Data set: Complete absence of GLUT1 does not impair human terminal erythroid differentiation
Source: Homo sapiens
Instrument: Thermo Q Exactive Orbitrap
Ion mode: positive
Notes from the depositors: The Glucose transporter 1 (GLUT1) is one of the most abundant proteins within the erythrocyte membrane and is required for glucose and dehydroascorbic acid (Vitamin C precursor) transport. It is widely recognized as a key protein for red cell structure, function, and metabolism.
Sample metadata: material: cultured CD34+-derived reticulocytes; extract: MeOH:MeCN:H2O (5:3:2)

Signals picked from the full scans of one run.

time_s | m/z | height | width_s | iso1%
218 | 495.2991 | 2.2e4 | 3 | -
218 | 840.5224 | 1.5e4 | 18 | 49
218 | 206.0666 | 8.5e3 | 66 | -
218 | 137.0709 | 8.4e3 | 14 | -
218 | 222.1123 | 7.5e3 | 22 | -
218 | 473.3175 | 1.6e4 | 2 | -
218 | 312.3256 | 1.2e4 | 2 | -
218 | 728.5566 | 9.3e3 | 38 | -
218 | 702.5387 | 8.0e3 | 3 | -
218 | 775.5676 | 7.3e3 | 7 | -
218 | 864.5246 | 6.9e3 | 11 | -
218 | 795.0667 | 6.8e3 | 4 | -
218 | 698.5285 | 5.2e3 | 3 | -
219 | 354.3181 | 1.3e4 | 26 | -
219 | 748.5251 | 1.2e4 | 20 | 63
219 | 157.0834 | 1.1e4 | 33 | -
219 | 801.5563 | 1.0e4 | 33 | -
219 | 372.1006 | 6.4e3 | 3 | -
219 | 739.5088 | 5.8e3 | 7 | -
219 | 882.4894 | 7.9e3 | 15 | -
219 | 132.0556 | 7.8e3 | 26 | -
219 | 755.5394 | 7.2e3 | 5 | -
219 | 267.1563 | 6.3e3 | 4 | -
220 | 227.1250 | 9.6e3 | 46 | -
220 | 783.0667 | 8.5e3 | 10 | -
220 | 706.5369 | 8.0e3 | 14 | -
220 | 369.2971 | 6.9e3 | 5 | -
221 | 878.2807 | 4.0e4 | 5 | -
221 | 355.0693 | 1.9e4 | 6 | -
221 | 199.0938 | 1.4e4 | 32 | -
221 | 833.6478 | 7.0e3 | 15 | -
221 | 581.4643 | 1.0e5 | 3 | 39
221 | 850.2495 | 1.0e5 | 5 | 81
221 | 559.4824 | 7.0e4 | 3 | 34
221 | 855.2053 | 4.2e4 | 5 | -
221 | 604.5401 | 3.7e4 | 3 | 41
221 | 879.2816 | 3.6e4 | 5 | 76
221 | 426.3721 | 1.4e4 | 3 | -
221 | 150.0898 | 1.3e4 | 28 | -
221 | 164.1181 | 1.2e4 | 13 | -
